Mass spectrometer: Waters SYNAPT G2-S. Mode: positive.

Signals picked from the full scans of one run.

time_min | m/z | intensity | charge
12.66 | 615.344 | 1.1e3 | 3
12.66 | 610.356 | 9.8e2 | -
12.66 | 654.647 | 9.3e2 | -
12.66 | 564.344 | 9.2e2 | 3
12.66 | 606.332 | 8.9e2 | -
12.66 | 630.020 | 8.6e2 | 3
12.66 | 624.697 | 7.7e2 | -
12.66 | 678.678 | 7.4e2 | -
12.66 | 693.687 | 5.6e2 | -
12.66 | 103.076 | 5.5e2 | -
12.66 | 623.045 | 5.4e2 | 3
12.66 | 705.504 | 4.9e2 | -
12.66 | 151.123 | 4.3e2 | -
12.66 | 551.632 | 3.5e2 | -
12.71 | 595.345 | 1.7e3 | 3
12.71 | 619.971 | 1.5e3 | 3
12.71 | 600.669 | 1.5e3 | 3
12.71 | 634.649 | 1.3e3 | 3
12.71 | 579.017 | 1.3e3 | 3
12.71 | 245.100 | 1.2e3 | -
12.71 | 593.695 | 9.9e2 | 3
12.71 | 608.703 | 9.9e2 | -
12.71 | 290.076 | 7.6e2 | -
12.71 | 663.997 | 6.7e2 | 3
12.71 | 385.291 | 6.6e2 | -
12.71 | 177.114 | 5.2e2 | -
12.71 | 313.162 | 5.1e2 | -
12.71 | 613.693 | 4.9e2 | -
12.79 | 585.995 | 1.9e3 | 3
12.79 | 605.298 | 1.6e3 | 3
12.79 | 590.624 | 1.6e3 | 3
12.79 | 580.670 | 1.5e3 | 3
12.79 | 201.074 | 1.4e3 | -
12.79 | 599.972 | 1.3e3 | 3
12.79 | 614.648 | 1.2e3 | 3
12.79 | 561.969 | 1.2e3 | 3
12.79 | 301.162 | 1.2e3 | -
12.79 | 315.178 | 1.2e3 | -
12.79 | 610.958 | 1.2e3 | -
12.79 | 576.644 | 1.1e3 | 3
12.79 | 639.975 | 9.6e2 | 3
12.79 | 629.324 | 9.4e2 | -
12.79 | 599.017 | 9.2e2 | -
12.79 | 584.342 | 8.5e2 | 3
12.79 | 844.436 | 8.1e2 | -
12.79 | 779.444 | 7.5e2 | 2
12.79 | 591.317 | 7.2e2 | 3
12.79 | 130.066 | 6.7e2 | -
12.79 | 144.081 | 6.3e2 | -
12.79 | 164.119 | 5.8e2 | -
12.79 | 719.543 | 5.3e2 | -
12.79 | 401.141 | 4.4e2 | -
12.79 | 540.319 | 4.1e2 | -
12.79 | 191.130 | 4.1e2 | -
12.79 | 650.333 | 4.0e2 | -
12.79 | 141.984 | 3.1e2 | -
12.85 | 571.319 | 2.0e3 | 3
12.85 | 556.645 | 1.7e3 | 3
12.85 | 541.970 | 1.5e3 | 3
12.85 | 565.994 | 1.4e3 | 3
12.85 | 551.320 | 1.3e3 | 3
12.85 | 569.666 | 1.2e3 | -
12.85 | 575.949 | 1.1e3 | 3
12.85 | 830.415 | 1.1e3 | 2
12.85 | 585.300 | 1.1e3 | 3
12.85 | 549.667 | 1.1e3 | -
12.85 | 554.992 | 1.0e3 | -
12.85 | 536.976 | 1.0e3 | -
12.85 | 595.948 | 1.0e3 | 3
12.85 | 625.301 | 8.3e2 | 3
12.85 | 112.896 | 7.1e2 | -
12.85 | 541.273 | 7.1e2 | -
12.85 | 329.228 | 4.6e2 | -
12.85 | 816.886 | 4.0e2 | -
12.85 | 621.273 | 3.3e2 | -
12.91 | 536.644 | 1.8e3 | 3
12.91 | 570.622 | 1.2e3 | 3
12.91 | 547.293 | 1.1e3 | -
12.91 | 555.945 | 9.9e2 | 3
12.91 | 757.432 | 9.1e2 | 2
12.91 | 581.272 | 8.6e2 | 3
12.91 | 801.457 | 8.2e2 | 2
12.91 | 521.968 | 7.7e2 | 3
12.91 | 815.482 | 7.0e2 | 2
12.91 | 534.992 | 6.9e2 | 3
12.91 | 793.971 | 6.7e2 | -
12.91 | 566.929 | 6.6e2 | -
12.91 | 838.399 | 6.6e2 | 2
12.91 | 546.597 | 6.1e2 | -
12.91 | 611.293 | 5.9e2 | -
12.91 | 512.954 | 5.2e2 | -
12.91 | 532.615 | 4.7e2 | -
12.91 | 180.113 | 4.4e2 | -
12.91 | 279.192 | 3.6e2 | -
12.99 | 663.452 | 2.4e3 | -
12.99 | 808.401 | 1.4e3 | 2
12.99 | 527.294 | 1.1e3 | -
12.99 | 561.271 | 1.0e3 | 3
12.99 | 800.415 | 8.7e2 | 2
12.99 | 771.459 | 7.7e2 | 2
12.99 | 794.373 | 7.6e2 | 2
12.99 | 507.292 | 6.5e2 | -
12.99 | 255.120 | 5.3e2 | -
12.99 | 359.203 | 5.1e2 | -
12.99 | 429.318 | 3.8e2 | -
13.05 | 786.388 | 1.7e3 | 2
13.05 | 778.401 | 1.4e3 | 2
13.05 | 764.381 | 1.3e3 | 2
13.05 | 727.431 | 1.2e3 | 2
13.05 | 713.406 | 1.1e3 | 2
13.05 | 333.095 | 8.5e2 | -
13.05 | 705.420 | 8.4e2 | 2
13.05 | 749.444 | 8.1e2 | 2
13.05 | 150.103 | 8.0e2 | -
13.05 | 691.394 | 7.9e2 | 2
13.05 | 822.427 | 7.6e2 | 2
13.05 | 772.361 | 6.7e2 | 2
13.05 | 680.928 | 5.7e2 | -
13.05 | 817.666 | 4.9e2 | -
13.13 | 720.348 | 1.7e3 | -
13.13 | 734.376 | 1.6e3 | 2
13.13 | 742.362 | 1.5e3 | 2
13.13 | 756.389 | 1.5e3 | 2
13.13 | 661.392 | 1.3e3 | 2
13.13 | 683.406 | 1.3e3 | 2
13.13 | 271.152 | 9.8e2 | -
13.13 | 690.346 | 9.1e2 | 1
13.13 | 698.334 | 9.1e2 | -
13.13 | 669.381 | 9.0e2 | -
13.13 | 123.941 | 7.6e2 | -
13.13 | 647.369 | 7.2e2 | -
13.13 | 668.837 | 7.2e2 | -
13.13 | 617.368 | 7.1e2 | -
13.13 | 107.967 | 6.8e2 | -
13.13 | 216.129 | 6.1e2 | -
13.13 | 139.098 | 5.9e2 | -
13.13 | 178.123 | 5.9e2 | -
13.13 | 354.895 | 4.0e2 | -
13.13 | 286.952 | 3.0e2 | -
13.19 | 102.128 | 2.7e3 | -
13.19 | 165.114 | 1.6e3 | -
13.19 | 530.846 | 1.5e3 | -
13.19 | 248.871 | 1.2e3 | -
13.19 | 712.362 | 1.2e3 | -
13.19 | 259.916 | 1.2e3 | -
13.19 | 216.923 | 1.0e3 | -
13.19 | 787.583 | 1.0e3 | -
13.19 | 845.698 | 9.6e2 | -
13.19 | 761.567 | 9.3e2 | -
13.19 | 234.894 | 8.5e2 | -
13.19 | 139.915 | 8.3e2 | -
13.19 | 595.352 | 7.6e2 | -
13.19 | 603.179 | 7.6e2 | -
13.19 | 445.222 | 7.3e2 | -
13.19 | 452.832 | 6.2e2 | -
13.19 | 588.809 | 6.1e2 | -
13.19 | 520.819 | 5.6e2 | -
13.19 | 250.869 | 4.5e2 | -
13.19 | 573.339 | 4.2e2 | -
13.27 | 462.860 | 2.8e3 | -
13.27 | 802.798 | 2.6e3 | -
13.27 | 650.848 | 2.5e3 | -
13.27 | 144.983 | 2.3e3 | -
13.27 | 174.938 | 2.2e3 | -
13.27 | 514.874 | 2.1e3 | -
13.27 | 105.954 | 2.0e3 | -
13.27 | 232.897 | 1.7e3 | -
13.27 | 598.835 | 1.6e3 | -
13.27 | 436.858 | 1.4e3 | -
13.27 | 478.835 | 1.3e3 | -
13.27 | 326.887 | 1.3e3 | -
13.27 | 274.872 | 1.3e3 | -
13.27 | 148.087 | 1.1e3 | -
13.27 | 640.820 | 1.1e3 | -
13.27 | 244.924 | 1.0e3 | -
13.27 | 750.785 | 1.0e3 | 1
13.27 | 792.767 | 9.6e2 | -
13.27 | 504.845 | 9.0e2 | -
13.27 | 479.850 | 9.0e2 | -
13.27 | 463.878 | 8.7e2 | -
13.27 | 384.846 | 8.2e2 | -
13.27 | 656.792 | 7.0e2 | -
13.27 | 149.083 | 4.9e2 | -
13.27 | 124.923 | 4.2e2 | -
13.33 | 371.163 | 2.3e3 | -
13.33 | 146.981 | 1.4e3 | -
13.33 | 189.114 | 1.2e3 | -
13.33 | 252.877 | 4.4e2 | -
13.47 | 156.890 | 2.6e3 | -
13.47 | 108.962 | 1.8e3 | -
13.47 | 122.965 | 1.4e3 | -
13.47 | 109.970 | 1.2e3 | -
13.47 | 133.064 | 8.4e2 | -
13.47 | 132.956 | 6.9e2 | -
13.47 | 225.911 | 6.0e2 | -
13.52 | 241.884 | 1.6e3 | -
13.52 | 197.917 | 1.4e3 | -
13.52 | 213.889 | 9.5e2 | -
13.60 | 149.953 | 6.5e2 | -
13.60 | 125.965 | 5.7e2 | -
13.60 | 107.961 | 4.5e2 | -
13.60 | 347.816 | 3.6e2 | -
13.60 | 123.955 | 2.7e2 | -
13.66 | 138.963 | 7.6e2 | -
13.66 | 160.965 | 6.1e2 | -
13.66 | 115.978 | 3.1e2 | -
13.66 | 146.952 | 2.6e2 | -
13.66 | 166.959 | 2.2e2 | -
13.74 | 142.967 | 2.4e3 | 1
13.74 | 150.914 | 8.7e2 | -
13.74 | 295.837 | 4.8e2 | -
13.74 | 136.463 | 3.8e2 | -
13.74 | 185.893 | 3.4e2 | -
13.74 | 112.979 | 3.2e2 | -
13.74 | 187.406 | 2.5e2 | -
13.74 | 248.890 | 1.6e2 | -
13.79 | 131.951 | 1.5e3 | -
13.79 | 111.969 | 1.2e3 | -
13.79 | 101.940 | 8.1e2 | -
13.79 | 258.885 | 7.5e2 | -
13.79 | 192.923 | 7.3e2 | -
13.79 | 172.862 | 5.6e2 | -
13.79 | 325.869 | 4.0e2 | -
13.79 | 127.978 | 3.9e2 | -
13.79 | 173.870 | 3.8e2 | -
13.79 | 335.859 | 3.4e2 | -
13.79 | 207.109 | 2.9e2 | -
13.79 | 301.850 | 2.8e2 | -
13.79 | 292.857 | 1.9e2 | -
13.79 | 207.933 | 1.6e2 | -
13.85 | 172.978 | 1.5e3 | -
13.85 | 201.888 | 1.3e3 | 1
13.85 | 247.892 | 1.2e3 | -
13.85 | 124.956 | 9.4e2 | -
13.85 | 114.964 | 7.7e2 | -
13.85 | 135.993 | 7.6e2 | -
13.85 | 188.938 | 7.5e2 | -
13.85 | 392.816 | 6.6e2 | -
13.85 | 217.860 | 6.4e2 | -
13.85 | 185.928 | 6.3e2 | -
13.85 | 196.410 | 5.2e2 | -
13.85 | 240.392 | 4.2e2 | -
13.85 | 425.785 | 4.1e2 | -
13.85 | 189.945 | 4.1e2 | -
13.85 | 291.865 | 3.7e2 | -
13.85 | 453.782 | 3.5e2 | -
13.85 | 226.395 | 3.3e2 | -
13.85 | 139.963 | 3.1e2 | -
13.85 | 297.834 | 2.8e2 | -
13.85 | 210.409 | 2.6e2 | -
13.85 | 157.898 | 2.2e2 | -
13.85 | 181.072 | 2.2e2 | -
13.85 | 489.734 | 1.9e2 | -
13.93 | 158.962 | 2.7e3 | -
13.93 | 262.858 | 1.7e3 | -
13.93 | 275.889 | 1.1e3 | -
13.93 | 411.756 | 1.1e3 | 1
13.93 | 192.931 | 9.4e2 | -
13.93 | 197.909 | 7.7e2 | -
13.93 | 177.902 | 5.8e2 | -
13.93 | 348.887 | 5.7e2 | -
13.93 | 322.889 | 5.1e2 | -
13.93 | 210.941 | 4.9e2 | -
13.93 | 260.864 | 4.1e2 | -
13.93 | 234.943 | 4.1e2 | -
13.93 | 321.885 | 4.0e2 | -
13.93 | 408.852 | 3.5e2 | -
13.93 | 219.935 | 3.2e2 | -
13.93 | 305.864 | 3.0e2 | -
13.93 | 368.829 | 2.9e2 | -
13.93 | 278.344 | 2.9e2 | -
13.93 | 127.973 | 2.8e2 | -
13.93 | 124.976 | 2.6e2 | -
13.93 | 323.832 | 2.3e2 | -
13.93 | 181.986 | 2.1e2 | -
13.93 | 258.863 | 2.0e2 | -
13.93 | 347.855 | 1.9e2 | -
13.93 | 186.957 | 1.8e2 | -
13.99 | 276.885 | 8.2e2 | -
13.99 | 269.917 | 7.9e2 | -
13.99 | 218.868 | 5.6e2 | -
13.99 | 396.791 | 5.2e2 | -
13.99 | 280.869 | 4.0e2 | -
13.99 | 259.881 | 1.9e2 | -
13.99 | 176.936 | 1.6e2 | -
14.06 | 237.935 | 1.1e3 | -
14.06 | 234.863 | 1.1e3 | 1
14.06 | 219.898 | 7.6e2 | -
14.06 | 219.929 | 7.2e2 | -
14.06 | 279.091 | 5.6e2 | -
14.06 | 145.930 | 4.6e2 | -
14.06 | 210.929 | 3.9e2 | -
14.06 | 260.889 | 3.5e2 | -
14.06 | 193.936 | 2.7e2 | -
14.06 | 261.856 | 2.5e2 | -
14.06 | 221.165 | 2.3e2 | -
14.12 | 228.891 | 4.2e2 | -
14.12 | 471.789 | 2.5e2 | -
14.12 | 269.878 | 2.4e2 | -
14.12 | 325.875 | 2.3e2 | -
14.12 | 173.986 | 2.3e2 | -
14.12 | 341.030 | 2.2e2 | -
14.12 | 404.777 | 2.0e2 | -
14.20 | 169.908 | 5.4e2 | -
14.20 | 263.904 | 4.1e2 | -
14.20 | 325.056 | 3.5e2 | -
14.20 | 142.931 | 3.4e2 | -
14.20 | 197.902 | 2.8e2 | -
14.20 | 244.917 | 1.8e2 | -
14.26 | 190.953 | 2.8e2 | -
14.26 | 367.892 | 2.5e2 | -
14.26 | 224.950 | 2.3e2 | -
14.26 | 399.801 | 2.1e2 | -
14.26 | 130.051 | 2.1e2 | -
14.26 | 409.760 | 1.9e2 | -
14.26 | 224.029 | 1.6e2 | -
14.31 | 251.907 | 9.6e2 | -
14.31 | 197.914 | 5.4e2 | -
14.31 | 210.931 | 3.8e2 | -
14.31 | 365.835 | 1.8e2 | -
14.39 | 252.899 | 4.4e2 | -
14.39 | 347.852 | 2.4e2 | -
14.39 | 464.744 | 1.9e2 | -
14.39 | 335.853 | 1.7e2 | -
14.39 | 135.946 | 1.5e2 | -
14.39 | 311.938 | 1.4e2 | -
14.45 | 385.839 | 6.3e2 | -
14.45 | 270.915 | 3.1e2 | -
14.45 | 308.867 | 2.0e2 | -
14.45 | 365.827 | 1.5e2 | -
14.45 | 229.900 | 1.3e2 | -
14.52 | 318.852 | 2.8e2 | -
14.58 | 224.908 | 1.9e2 | -
14.58 | 334.820 | 1.5e2 | -
14.66 | 301.074 | 4.3e2 | -
14.66 | 156.961 | 3.0e2 | -
